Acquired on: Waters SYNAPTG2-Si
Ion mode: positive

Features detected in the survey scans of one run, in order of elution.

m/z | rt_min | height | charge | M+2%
326.571 | 6.17 | 3.5e3 | - | -
516.068 | 6.17 | 3.0e3 | 1 | -
251.078 | 6.17 | 2.0e3 | - | -
130.065 | 6.17 | 2.0e3 | - | -
493.888 | 6.17 | 1.3e3 | - | -
415.495 | 6.21 | 1.7e3 | 3 | -
393.169 | 6.23 | 1.3e3 | - | -
228.120 | 6.24 | 8.3e3 | - | -
292.082 | 6.24 | 7.5e3 | - | -
169.089 | 6.24 | 6.1e3 | - | -
216.103 | 6.24 | 5.9e3 | - | -
368.722 | 6.24 | 5.6e3 | 2 | -
195.097 | 6.24 | 4.9e3 | - | -
368.973 | 6.24 | 4.3e3 | - | -
229.115 | 6.24 | 4.2e3 | - | -
244.114 | 6.24 | 4.2e3 | - | -
214.405 | 6.24 | 2.4e3 | - | -
357.053 | 6.24 | 2.3e3 | 2 | -
291.086 | 6.24 | 1.9e3 | - | -
227.124 | 6.24 | 1.7e3 | - | -
346.185 | 6.24 | 1.6e3 | - | -
400.148 | 6.24 | 1.5e3 | - | -
294.098 | 6.28 | 6.9e3 | 1 | -
174.073 | 6.29 | 9.5e3 | 1 | -
438.090 | 6.29 | 4.6e3 | 1 | 11
409.103 | 6.29 | 1.6e3 | - | -
319.479 | 6.29 | 1.5e3 | 3 | -
238.101 | 6.31 | 9.5e3 | 1 | -
267.463 | 6.31 | 6.7e3 | 1 | -
123.079 | 6.31 | 5.8e3 | - | -
151.097 | 6.31 | 5.5e3 | 1 | -
250.101 | 6.31 | 2.5e3 | 1 | -
144.046 | 6.31 | 2.1e3 | - | -
267.592 | 6.31 | 1.9e3 | - | -
268.581 | 6.31 | 1.7e3 | - | -
177.113 | 6.31 | 1.4e3 | - | -
308.605 | 6.33 | 1.0e4 | - | -
327.156 | 6.33 | 5.4e3 | - | -
114.036 | 6.33 | 1.3e3 | - | -
435.191 | 6.33 | 1.2e3 | 3 | -
298.799 | 6.33 | 1.2e3 | - | -
370.417 | 6.35 | 1.0e4 | 2 | -
493.552 | 6.35 | 2.4e3 | 3 | -
247.109 | 6.35 | 2.3e3 | - | -
370.668 | 6.36 | 8.1e3 | - | -
371.169 | 6.36 | 1.4e3 | - | -
203.021 | 6.38 | 4.4e3 | - | -
356.521 | 6.38 | 1.6e3 | - | -
218.994 | 6.38 | 1.5e3 | - | -
267.894 | 6.38 | 1.2e3 | - | -
267.643 | 6.40 | 1.7e3 | - | -
299.119 | 6.41 | 4.3e3 | - | -
266.077 | 6.45 | 3.6e3 | - | -
557.143 | 6.45 | 2.2e3 | - | -
295.094 | 6.45 | 2.2e3 | - | -
189.101 | 6.45 | 2.1e3 | - | -
426.553 | 6.45 | 1.5e3 | - | -
287.082 | 6.47 | 2.5e3 | - | -
370.166 | 6.47 | 2.0e3 | - | -
314.131 | 6.50 | 7.2e3 | 1 | -
327.070 | 6.50 | 5.0e3 | 2 | -
326.572 | 6.50 | 1.6e3 | - | -
318.807 | 6.50 | 1.4e3 | - | -
267.587 | 6.50 | 1.4e3 | - | -
527.200 | 6.52 | 9.7e3 | 2 | -
439.657 | 6.52 | 7.6e3 | 2 | -
345.796 | 6.52 | 5.5e3 | 3 | -
518.192 | 6.52 | 4.8e3 | 2 | -
163.643 | 6.52 | 2.6e3 | - | -
425.151 | 6.52 | 2.2e3 | - | -
198.985 | 6.52 | 1.5e3 | - | -
291.641 | 6.52 | 1.4e3 | - | -
300.645 | 6.52 | 1.4e3 | - | -
358.445 | 6.52 | 1.3e3 | - | -
358.628 | 6.52 | 1.2e3 | - | -
227.175 | 6.52 | 1.2e3 | - | -
186.185 | 6.56 | 5.8e3 | - | -
357.053 | 6.56 | 3.9e3 | - | -
534.207 | 6.56 | 3.9e3 | 2 | -
446.666 | 6.56 | 2.8e3 | 2 | -
220.117 | 6.56 | 2.6e3 | - | -
231.083 | 6.56 | 2.3e3 | - | -
399.488 | 6.56 | 2.3e3 | - | -
282.194 | 6.56 | 1.6e3 | - | -
430.242 | 6.56 | 1.2e3 | - | -
274.074 | 6.58 | 3.7e3 | 2 | -
316.105 | 6.58 | 2.1e3 | - | -
335.116 | 6.58 | 1.2e3 | - | -
233.078 | 6.60 | 6.8e3 | 1 | -
195.122 | 6.60 | 5.7e3 | 1 | -
308.138 | 6.60 | 2.9e3 | 3 | -
194.117 | 6.60 | 2.3e3 | - | -
436.876 | 6.61 | 3.7e3 | 3 | -
363.159 | 6.61 | 3.6e3 | - | -
157.132 | 6.61 | 2.4e3 | - | -
266.077 | 6.63 | 4.6e3 | 2 | -
287.083 | 6.63 | 3.4e3 | - | -
557.145 | 6.63 | 2.4e3 | - | -
575.154 | 6.63 | 2.4e3 | - | -
267.579 | 6.63 | 1.4e3 | - | -
202.107 | 6.63 | 1.3e3 | - | -
311.146 | 6.65 | 5.6e3 | 2 | -
247.200 | 6.65 | 5.1e3 | - | -
564.244 | 6.65 | 4.8e3 | 1 | -
247.248 | 6.65 | 4.6e3 | - | -
345.240 | 6.65 | 4.3e3 | - | -
361.654 | 6.65 | 4.2e3 | - | -
91.053 | 6.65 | 4.1e3 | - | -
193.138 | 6.65 | 3.6e3 | - | -
246.121 | 6.65 | 3.5e3 | - | -
446.202 | 6.65 | 2.4e3 | - | -
412.144 | 6.65 | 1.8e3 | 2 | -
357.554 | 6.65 | 1.6e3 | 2 | -
397.125 | 6.65 | 1.6e3 | - | -
420.639 | 6.65 | 1.4e3 | 1 | -
356.554 | 6.65 | 1.3e3 | - | -
221.124 | 6.65 | 1.2e3 | - | -
132.076 | 6.65 | 1.2e3 | - | -
318.066 | 6.67 | 1.2e4 | 2 | -
334.112 | 6.67 | 8.7e3 | - | -
295.088 | 6.67 | 5.1e3 | 2 | -
317.566 | 6.67 | 4.5e3 | - | -
312.808 | 6.67 | 2.6e3 | - | -
228.121 | 6.67 | 2.5e3 | - | -
206.139 | 6.67 | 2.4e3 | - | -
467.705 | 6.67 | 2.2e3 | 2 | -
294.591 | 6.67 | 1.9e3 | - | -
306.135 | 6.67 | 1.6e3 | - | -
315.110 | 6.68 | 5.6e3 | - | -
377.148 | 6.70 | 9.3e3 | 1 | -
211.094 | 6.70 | 1.7e3 | - | -
274.074 | 6.72 | 6.9e3 | 2 | -
317.996 | 6.72 | 3.6e3 | - | -
273.577 | 6.72 | 1.8e3 | - | -
567.547 | 6.72 | 1.4e3 | - | -
567.300 | 6.72 | 1.4e3 | 2 | -
465.000 | 6.72 | 1.3e3 | 2 | -
482.754 | 6.72 | 1.2e3 | - | -
345.109 | 6.73 | 7.3e3 | 1 | -
377.175 | 6.73 | 4.2e3 | 2 | -
251.786 | 6.73 | 3.6e3 | 3 | -
317.795 | 6.73 | 3.6e3 | - | -
528.989 | 6.73 | 2.1e3 | 3 | -
397.744 | 6.73 | 1.7e3 | - | -
344.112 | 6.73 | 1.6e3 | - | -
483.006 | 6.73 | 1.2e3 | - | -
342.148 | 6.75 | 7.9e3 | - | -
418.907 | 6.75 | 4.7e3 | 3 | -
534.032 | 6.75 | 4.1e3 | 1 | 55
383.237 | 6.75 | 2.6e3 | - | -
416.681 | 6.75 | 1.4e3 | - | -
314.105 | 6.75 | 1.2e3 | - | -
424.188 | 6.77 | 6.8e3 | 2 | -
125.108 | 6.77 | 5.2e3 | - | -
205.084 | 6.77 | 3.7e3 | 2 | -
382.986 | 6.77 | 3.2e3 | - | -
138.071 | 6.77 | 1.6e3 | - | -
250.592 | 6.79 | 1.2e4 | 2 | -
496.179 | 6.79 | 1.1e4 | - | -
226.588 | 6.79 | 9.0e3 | - | -
461.154 | 6.79 | 8.7e3 | 1 | 11
163.085 | 6.79 | 6.3e3 | - | -
460.152 | 6.79 | 6.1e3 | - | -
219.114 | 6.79 | 5.0e3 | - | -
360.112 | 6.79 | 4.4e3 | - | -
492.185 | 6.79 | 4.2e3 | - | -
340.081 | 6.79 | 4.1e3 | - | -
240.086 | 6.79 | 4.1e3 | 2 | -
174.149 | 6.79 | 3.8e3 | - | -
257.098 | 6.79 | 3.8e3 | - | -
146.059 | 6.79 | 2.9e3 | - | -
118.064 | 6.79 | 2.4e3 | - | -
324.106 | 6.79 | 2.2e3 | - | -
475.172 | 6.79 | 1.7e3 | - | -
239.587 | 6.79 | 1.7e3 | - | -
137.065 | 6.79 | 1.6e3 | - | -
511.195 | 6.79 | 1.5e3 | - | -
459.154 | 6.79 | 1.4e3 | - | -
218.082 | 6.79 | 1.4e3 | - | -
448.204 | 6.79 | 1.2e3 | - | -
373.172 | 6.80 | 9.3e3 | 2 | -
385.275 | 6.80 | 5.3e3 | - | -
348.093 | 6.80 | 2.2e3 | 2 | -
580.494 | 6.80 | 1.9e3 | - | -
347.595 | 6.80 | 1.2e3 | - | -
441.334 | 6.82 | 8.3e3 | - | -
580.092 | 6.82 | 4.4e3 | - | -
309.158 | 6.82 | 3.2e3 | - | -
579.894 | 6.82 | 2.9e3 | - | -
318.989 | 6.82 | 1.3e3 | - | -
357.052 | 6.84 | 3.3e3 | - | -
351.801 | 6.84 | 2.8e3 | 3 | -
138.055 | 6.84 | 2.3e3 | - | -
368.214 | 6.84 | 1.8e3 | - | -
523.289 | 6.84 | 1.3e3 | - | -
318.565 | 6.85 | 8.7e3 | 2 | -
234.587 | 6.85 | 7.7e3 | - | -
381.663 | 6.85 | 5.6e3 | 2 | -
516.592 | 6.85 | 4.0e3 | 3 | -
451.153 | 6.85 | 3.4e3 | 1 | -
